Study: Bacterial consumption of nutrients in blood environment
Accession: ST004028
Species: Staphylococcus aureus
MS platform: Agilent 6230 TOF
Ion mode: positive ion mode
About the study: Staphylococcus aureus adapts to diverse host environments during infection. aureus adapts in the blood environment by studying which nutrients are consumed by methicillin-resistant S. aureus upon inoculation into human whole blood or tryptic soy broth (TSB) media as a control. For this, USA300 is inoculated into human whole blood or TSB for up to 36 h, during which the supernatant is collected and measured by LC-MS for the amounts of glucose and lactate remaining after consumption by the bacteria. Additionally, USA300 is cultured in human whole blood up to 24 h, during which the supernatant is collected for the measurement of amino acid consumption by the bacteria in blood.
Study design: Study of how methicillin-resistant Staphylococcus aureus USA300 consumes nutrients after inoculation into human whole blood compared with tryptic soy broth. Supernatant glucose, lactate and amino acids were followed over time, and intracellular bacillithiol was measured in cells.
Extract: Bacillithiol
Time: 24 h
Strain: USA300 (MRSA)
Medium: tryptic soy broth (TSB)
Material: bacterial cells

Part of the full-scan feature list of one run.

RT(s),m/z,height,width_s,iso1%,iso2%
707,598.337,1.6e4,5,-,-
707,527.258,1.6e4,5,-,-
707,232.110,1.5e4,6,-,-
707,765.416,1.4e4,10,47,-
707,316.214,1.4e4,7,-,-
707,56.050,1.2e4,8,-,-
707,205.154,1.2e4,5,-,-
707,329.194,1.1e4,7,-,-
707,267.069,9.8e3,7,-,-
707,555.297,8.6e3,5,-,-
707,221.156,8.5e3,7,-,-
707,743.433,8.4e3,13,55,-
707,219.143,7.5e3,7,-,-
707,263.190,6.3e3,8,-,-
708,448.188,3.7e4,7,-,-
708,318.106,2.3e4,6,-,-
708,287.238,1.8e4,5,-,-
708,495.248,1.7e4,7,-,-
708,355.139,1.3e4,4,-,-
708,249.130,1.3e4,5,-,-
708,217.160,1.3e4,6,-,-
708,513.264,1.1e4,4,-,-
708,342.217,9.4e3,5,-,-
708,353.132,8.3e3,20,-,-
708,409.198,7.6e3,11,-,-
708,391.118,7.4e3,4,-,-
708,613.337,7.2e3,4,-,-
709,317.190,1.4e4,9,-,-
709,162.149,1.0e4,105,-,-
709,93.504,6.0e3,14,-,-
709,324.197,5.9e3,6,-,-
710,273.223,3.2e4,7,-,-
710,291.209,3.1e4,6,-,-
710,370.229,9.0e3,10,-,-
710,432.243,8.1e3,5,-,-
710,511.414,7.5e3,11,-,-
710,109.522,7.4e3,5,-,-
710,364.204,7.1e3,5,-,-
710,249.042,6.4e3,6,-,-
710,820.642,6.1e3,4,-,-
710,400.312,6.0e3,7,-,-
711,219.091,3.5e4,5,-,-
711,431.233,3.5e4,4,-,-
711,537.202,3.4e4,6,22,-
711,540.179,2.7e4,9,-,-
711,518.199,2.1e4,6,32,-
711,348.087,2.0e4,8,-,-
711,453.216,1.8e4,8,-,-
711,412.230,1.8e4,7,-,-
711,445.251,1.6e4,7,32,-
711,254.157,1.2e4,9,-,-
711,210.198,9.8e3,7,-,-
711,276.165,6.5e3,5,-,-
712,338.058,1.5e4,7,-,-
712,604.420,1.0e4,5,57,-
712,316.225,5.8e3,8,-,-
713,226.018,5.4e4,6,13,37
713,131.571,5.1e4,13,-,-
713,184.989,4.5e4,6,-,-
713,120.069,4.0e4,20,-,-
713,132.533,3.9e4,6,-,-
713,112.058,3.2e4,8,-,-
713,83.997,2.6e4,7,-,-
713,111.521,2.4e4,7,-,-
713,243.034,2.2e4,6,-,-
713,231.114,2.2e4,12,-,-
713,75.529,2.2e4,16,-,-
713,103.056,2.0e4,5,-,-
713,186.985,1.9e4,6,-,-
713,127.027,1.7e4,5,-,-
713,94.048,1.6e4,16,-,-
713,83.037,1.6e4,17,-,-
713,189.082,1.5e4,4,-,-
713,98.008,1.3e4,6,-,-
713,132.073,1.2e4,15,-,-
713,143.961,1.2e4,6,-,-
713,73.532,1.0e4,21,-,-
713,112.520,9.8e3,5,-,-
713,214.099,9.6e3,15,-,-
713,83.521,7.8e3,31,-,-
713,134.574,7.8e3,22,-,-
713,67.019,7.5e3,38,-,-
713,202.006,7.3e3,5,-,-
713,92.505,6.7e3,5,-,-
713,133.532,6.5e3,5,-,-
713,389.142,6.0e3,17,-,-
714,91.505,4.8e4,7,-,-
714,243.113,4.8e4,5,-,-
714,111.561,4.2e4,7,-,-
714,91.048,2.9e4,6,-,-
714,184.077,2.9e4,10,-,-
714,84.036,2.8e4,21,-,-
714,120.567,2.6e4,17,-,-
714,99.554,2.6e4,23,-,-
714,91.545,2.2e4,18,-,-
714,307.214,1.7e4,7,38,-
714,206.579,1.6e4,5,-,-
714,613.409,1.5e4,8,40,-
714,177.558,1.5e4,5,-,-
714,103.552,1.5e4,6,-,-
714,70.033,1.3e4,12,-,-
714,82.540,1.1e4,22,-,-
714,84.994,9.9e3,12,-,-
714,140.581,9.9e3,4,-,-
714,218.104,8.9e3,5,-,-
714,126.064,6.3e3,39,-,-
715,206.064,1.3e4,12,-,-
715,187.080,9.1e3,26,-,-
715,585.379,8.7e3,7,-,-
715,295.214,7.6e3,21,-,-
715,400.319,5.8e3,6,-,-
716,237.213,2.7e4,6,-,-
716,426.245,2.3e4,12,26,-
717,621.377,3.0e4,6,-,-
717,305.225,1.7e4,14,-,-
717,251.229,6.8e3,7,-,-
717,268.085,5.8e3,11,-,-
718,335.103,1.0e4,39,-,-
718,464.196,8.3e3,10,-,-
718,287.224,7.0e3,6,-,-
718,173.612,6.6e3,4,-,-
719,296.166,2.4e4,6,-,-
719,373.252,9.9e3,15,-,-
719,361.262,9.3e3,5,-,-
719,395.237,6.1e3,13,-,-
720,274.183,1.1e4,5,-,-
720,322.213,1.0e4,14,-,-
720,114.017,7.8e3,16,-,-
720,581.378,7.5e3,5,-,-
720,465.180,6.9e3,5,-,-
720,228.189,6.6e3,9,-,-
721,87.566,2.6e4,7,-,-
721,237.139,2.4e4,9,-,-
721,170.132,1.8e4,7,-,-
721,254.155,1.8e4,6,-,-
721,103.059,1.3e4,8,-,-
721,92.028,1.2e4,36,-,-
721,823.318,1.1e4,53,-,-
721,103.091,1.0e4,86,-,-
721,353.129,1.0e4,31,-,-
721,158.140,8.4e3,5,-,-
721,248.175,6.4e3,39,-,-
722,441.339,4.8e4,6,31,-
722,89.507,4.2e4,29,-,-
722,118.528,2.7e4,31,-,-
722,108.076,2.1e4,5,-,-
722,98.014,1.9e4,30,-,-
722,173.081,1.8e4,7,-,-
722,185.116,1.7e4,44,-,-
722,477.316,1.7e4,7,33,-
722,82.997,1.6e4,24,-,-
722,355.288,1.3e4,94,-,-
722,200.005,1.2e4,21,-,-
722,543.369,1.2e4,6,-,-
722,70.030,1.0e4,25,-,-
722,272.193,8.8e3,7,-,-
722,360.330,8.1e3,23,-,-
722,579.349,7.0e3,7,-,-
722,116.586,6.8e3,7,-,-
722,458.382,6.7e3,10,-,-
723,241.034,1.4e4,26,-,-
723,323.324,1.2e4,7,-,-
723,182.990,1.1e4,21,-,-
723,144.065,1.1e4,31,-,-
723,227.105,1.1e4,17,-,-
723,140.577,1.0e4,21,-,-
723,130.534,8.3e3,28,-,-
723,224.018,7.9e3,18,-,-
723,250.184,7.7e3,20,-,-
723,141.960,6.9e3,17,-,-
723,206.069,6.3e3,28,-,-
724,226.098,5.0e4,39,19,-
724,70.997,2.5e4,31,-,-
724,230.075,2.1e4,24,-,-
724,244.097,1.8e4,19,-,-
724,275.088,1.4e4,22,-,-
724,317.134,1.3e4,25,-,-
724,643.421,1.2e4,16,46,-
724,164.579,1.2e4,30,-,-
724,135.557,1.0e4,31,-,-
724,210.994,9.3e3,26,-,-
724,189.079,8.4e3,9,-,-
724,266.185,8.2e3,8,-,-
724,258.061,7.9e3,9,-,-
724,415.049,6.9e3,30,-,-
724,208.048,6.5e3,23,-,-
724,158.975,6.4e3,12,-,-
724,389.139,5.9e3,12,-,-
725,136.567,5.2e4,29,-,-
725,95.075,3.9e4,7,-,-
725,225.060,3.8e4,27,-,-
725,184.032,3.7e4,24,-,-
725,78.524,3.7e4,30,-,-
725,247.093,3.3e4,30,17,-
725,197.077,3.3e4,34,18,-
725,171.115,2.3e4,7,-,-
725,168.055,2.2e4,36,-,-
725,216.176,2.1e4,6,-,-
725,115.588,2.1e4,7,-,-
725,84.960,1.9e4,26,-,-
